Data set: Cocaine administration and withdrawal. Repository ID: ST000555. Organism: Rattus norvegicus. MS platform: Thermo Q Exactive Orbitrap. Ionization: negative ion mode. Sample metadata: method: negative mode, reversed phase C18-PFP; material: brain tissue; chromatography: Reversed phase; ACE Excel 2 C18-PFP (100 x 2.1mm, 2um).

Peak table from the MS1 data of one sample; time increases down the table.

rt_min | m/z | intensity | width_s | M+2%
0.76 | 208.0 | 6.0e3 | 2 | -
0.76 | 588.2 | 5.7e3 | 2 | -
0.76 | 530.2 | 5.5e3 | 4 | -
0.77 | 379.0 | 3.9e4 | 2 | 13
0.77 | 845.0 | 3.0e4 | 2 | -
0.77 | 441.0 | 2.9e4 | 2 | -
0.77 | 485.0 | 2.2e4 | 2 | -
0.77 | 283.2 | 1.7e4 | 3 | -
0.77 | 367.2 | 1.1e4 | 4 | -
0.77 | 671.1 | 6.3e3 | 3 | -
0.77 | 140.0 | 5.6e3 | 3 | -
0.77 | 723.7 | 8.5e3 | 2 | -
0.77 | 374.5 | 8.4e3 | 3 | -
0.78 | 225.2 | 2.4e4 | 3 | -
0.78 | 658.0 | 1.7e4 | 5 | -
0.78 | 233.2 | 1.5e4 | 3 | -
0.79 | 144.1 | 2.2e4 | 2 | -
0.79 | 264.1 | 9.2e3 | 3 | -
0.79 | 228.1 | 5.5e3 | 5 | -
0.80 | 278.1 | 3.7e4 | 2 | -
0.80 | 195.1 | 1.8e4 | 6 | -
0.80 | 538.2 | 1.4e4 | 4 | -
0.80 | 649.2 | 1.1e4 | 2 | -
0.80 | 648.1 | 8.4e3 | 3 | -
0.80 | 372.1 | 8.3e3 | 6 | -
0.80 | 230.2 | 8.0e3 | 3 | -
0.80 | 203.1 | 5.9e3 | 3 | -
0.80 | 419.3 | 5.5e3 | 2 | -
0.80 | 531.9 | 3.9e4 | 2 | -
0.80 | 408.0 | 3.9e4 | 2 | -
0.80 | 316.1 | 3.5e4 | 3 | -
0.80 | 251.1 | 2.3e4 | 2 | -
0.80 | 448.2 | 1.8e4 | 2 | 26
0.80 | 242.1 | 1.7e4 | 2 | -
0.80 | 259.2 | 1.7e4 | 2 | -
0.80 | 351.1 | 1.7e4 | 2 | -
0.80 | 469.2 | 1.1e4 | 2 | -
0.80 | 333.1 | 1.1e4 | 2 | -
0.80 | 421.0 | 8.9e3 | 2 | -
0.80 | 545.2 | 8.8e3 | 2 | -
0.80 | 373.2 | 8.8e3 | 2 | -
0.80 | 518.0 | 8.7e3 | 2 | -
0.80 | 196.1 | 8.3e3 | 3 | -
0.80 | 302.2 | 8.1e3 | 2 | -
0.80 | 274.1 | 6.9e3 | 2 | -
0.80 | 443.0 | 6.9e3 | 3 | -
0.80 | 492.9 | 6.7e3 | 3 | -
0.80 | 178.2 | 6.6e3 | 2 | -
0.80 | 604.8 | 6.3e3 | 3 | -
0.80 | 706.0 | 6.0e3 | 5 | -
0.80 | 214.1 | 6.0e3 | 2 | -
0.80 | 767.2 | 5.5e3 | 2 | -
0.81 | 299.1 | 4.0e4 | 2 | 11
0.81 | 756.7 | 1.6e4 | 3 | -
0.81 | 239.1 | 1.2e4 | 2 | -
0.81 | 216.1 | 1.1e4 | 2 | -
0.81 | 313.1 | 1.1e4 | 2 | -
0.81 | 262.0 | 9.2e3 | 2 | -
0.81 | 267.1 | 9.1e3 | 2 | -
0.81 | 435.2 | 7.8e3 | 2 | -
0.81 | 795.0 | 6.1e3 | 2 | 28
0.81 | 529.2 | 5.8e3 | 5 | -
0.82 | 187.2 | 8.2e3 | 5 | -
0.82 | 181.1 | 5.7e3 | 4 | -
0.82 | 366.1 | 5.6e3 | 5 | -
0.83 | 256.2 | 3.3e4 | 3 | -
0.83 | 335.2 | 2.8e4 | 3 | -
0.83 | 425.0 | 1.8e4 | 4 | -
0.83 | 194.1 | 9.0e3 | 5 | -
0.83 | 426.1 | 8.7e3 | 2 | -
0.83 | 839.2 | 8.4e3 | 4 | -
0.83 | 340.4 | 6.5e3 | 5 | -
0.83 | 760.2 | 6.2e3 | 3 | -
0.84 | 658.2 | 1.4e4 | 8 | -
0.85 | 383.2 | 2.3e4 | 4 | -
0.85 | 564.9 | 5.3e3 | 3 | -
0.86 | 892.9 | 2.8e4 | 3 | 15
0.86 | 564.4 | 1.2e4 | 2 | -
0.86 | 886.0 | 8.1e3 | 3 | 25
0.86 | 382.0 | 7.8e3 | 3 | -
0.87 | 197.0 | 2.6e4 | 2 | -
0.87 | 601.2 | 1.8e4 | 6 | -
0.87 | 672.2 | 8.0e3 | 2 | -
0.87 | 294.2 | 6.5e3 | 2 | -
0.87 | 196.1 | 6.2e3 | 3 | -
0.87 | 127.0 | 5.6e3 | 2 | -
0.87 | 321.2 | 5.5e3 | 2 | -
0.87 | 770.2 | 7.8e3 | 2 | -
0.87 | 701.2 | 6.3e3 | 3 | -
0.87 | 292.2 | 6.1e3 | 2 | -
0.88 | 266.1 | 2.7e4 | 2 | 6
0.88 | 683.0 | 6.6e3 | 2 | -
0.89 | 222.0 | 3.1e4 | 2 | -
0.89 | 215.1 | 1.2e4 | 2 | -
0.90 | 359.0 | 2.8e4 | 2 | 8
0.90 | 206.0 | 1.1e4 | 2 | -
0.90 | 276.1 | 5.4e3 | 2 | -
0.91 | 303.1 | 1.2e4 | 2 | -
0.91 | 647.1 | 8.7e3 | 2 | -
0.91 | 245.2 | 6.7e3 | 2 | -
0.91 | 325.2 | 6.1e3 | 5 | -
0.92 | 387.0 | 3.4e4 | 2 | -
0.92 | 817.0 | 2.7e4 | 2 | -
0.92 | 455.9 | 2.5e4 | 2 | 10
0.92 | 262.1 | 2.0e4 | 2 | -
0.93 | 172.1 | 1.2e4 | 3 | -
0.94 | 763.2 | 1.2e4 | 10 | -
0.94 | 838.2 | 7.5e3 | 3 | -
0.94 | 820.2 | 6.0e3 | 3 | -
0.94 | 605.0 | 1.3e4 | 2 | 10
0.94 | 839.2 | 8.7e3 | 3 | -
0.94 | 587.1 | 7.1e3 | 2 | -
0.94 | 545.3 | 6.1e3 | 3 | -
0.94 | 332.2 | 6.1e3 | 2 | -
0.94 | 687.1 | 5.4e3 | 2 | -
0.95 | 710.9 | 1.7e4 | 3 | -
0.95 | 318.1 | 1.1e4 | 2 | -
0.95 | 260.2 | 6.6e3 | 2 | -
0.97 | 287.2 | 5.5e3 | 3 | -
0.97 | 538.3 | 5.4e3 | 2 | -
0.97 | 862.1 | 3.1e4 | 3 | 12
0.97 | 199.1 | 1.4e4 | 3 | -
0.97 | 393.1 | 1.2e4 | 2 | 14
0.97 | 222.0 | 8.1e3 | 2 | -
0.97 | 354.0 | 6.6e3 | 2 | -
0.97 | 335.2 | 5.7e3 | 2 | -
0.97 | 422.2 | 5.4e3 | 2 | -
0.98 | 612.2 | 1.7e4 | 2 | -
0.98 | 228.2 | 1.2e4 | 2 | -
0.98 | 333.1 | 1.1e4 | 2 | -
0.98 | 297.2 | 7.7e3 | 2 | -
0.98 | 461.2 | 7.4e3 | 4 | 21
0.98 | 229.1 | 7.2e3 | 2 | -
0.98 | 831.1 | 6.5e3 | 3 | -
0.99 | 346.2 | 1.0e4 | 2 | -
0.99 | 482.3 | 9.7e3 | 2 | -
0.99 | 654.1 | 6.1e3 | 2 | -
0.99 | 150.0 | 5.6e3 | 3 | -
0.99 | 681.0 | 5.4e3 | 2 | -
1.00 | 540.1 | 2.7e4 | 2 | 8
1.00 | 265.1 | 1.3e4 | 2 | -
1.00 | 123.1 | 6.6e3 | 2 | -
1.01 | 605.0 | 9.2e3 | 2 | -
1.01 | 949.2 | 1.5e4 | 3 | 19
1.01 | 710.9 | 1.3e4 | 2 | -
1.01 | 263.0 | 1.2e4 | 2 | -
1.01 | 853.1 | 1.0e4 | 2 | 14
1.01 | 205.1 | 8.6e3 | 2 | -
1.01 | 587.0 | 7.8e3 | 4 | -
1.01 | 200.2 | 7.2e3 | 3 | -
1.01 | 275.1 | 6.2e3 | 2 | -
1.01 | 871.2 | 6.0e3 | 2 | -
1.01 | 866.4 | 5.6e3 | 3 | -
1.02 | 187.1 | 1.5e4 | 2 | -
1.02 | 357.2 | 8.1e3 | 2 | -
1.03 | 305.0 | 2.8e4 | 2 | -
1.03 | 245.2 | 1.5e4 | 2 | -
1.03 | 971.1 | 8.8e3 | 2 | -
1.03 | 647.0 | 6.0e3 | 3 | 16
1.05 | 111.0 | 3.7e4 | 2 | -
1.05 | 847.2 | 9.9e3 | 2 | -
1.05 | 372.1 | 3.5e4 | 2 | -
1.05 | 243.1 | 2.3e4 | 3 | -
1.06 | 858.1 | 1.1e4 | 2 | -
1.07 | 147.0 | 2.9e4 | 2 | -
1.07 | 249.1 | 1.4e4 | 3 | 14
1.07 | 342.1 | 1.1e4 | 2 | 23
1.07 | 441.2 | 8.1e3 | 2 | -
1.08 | 300.0 | 3.3e4 | 2 | -
1.08 | 817.0 | 1.7e4 | 2 | -
1.08 | 299.3 | 1.3e4 | 2 | -
1.08 | 310.2 | 7.5e3 | 2 | -
1.08 | 448.1 | 7.5e3 | 3 | -
1.08 | 631.1 | 2.9e4 | 1 | 14
1.08 | 196.1 | 1.2e4 | 2 | -
1.08 | 345.1 | 1.1e4 | 2 | 23
1.08 | 154.1 | 8.9e3 | 3 | -
1.08 | 195.1 | 8.5e3 | 3 | -
1.08 | 167.0 | 8.5e3 | 3 | -
1.08 | 259.2 | 7.1e3 | 2 | -
1.08 | 358.0 | 6.0e3 | 6 | -
1.08 | 327.2 | 5.6e3 | 2 | -
1.09 | 230.2 | 2.7e4 | 2 | 6
1.09 | 262.1 | 1.3e4 | 2 | 17
1.09 | 628.2 | 1.1e4 | 2 | -
1.09 | 729.1 | 5.8e3 | 2 | -
1.10 | 977.1 | 9.6e3 | 2 | -
1.10 | 397.2 | 7.0e3 | 2 | 22
1.11 | 413.2 | 1.6e4 | 6 | -
1.11 | 145.0 | 1.0e4 | 2 | -
1.11 | 217.1 | 8.7e3 | 5 | -
1.11 | 330.2 | 7.5e3 | 2 | -
1.11 | 245.2 | 6.0e3 | 3 | -
1.12 | 872.9 | 1.3e4 | 2 | 12
1.12 | 767.1 | 9.2e3 | 6 | 13
1.12 | 253.1 | 2.8e4 | 2 | -
1.12 | 121.0 | 2.3e4 | 4 | -
1.12 | 271.1 | 1.1e4 | 2 | -
1.13 | 242.1 | 8.6e3 | 2 | -
1.14 | 849.0 | 7.5e3 | 8 | -
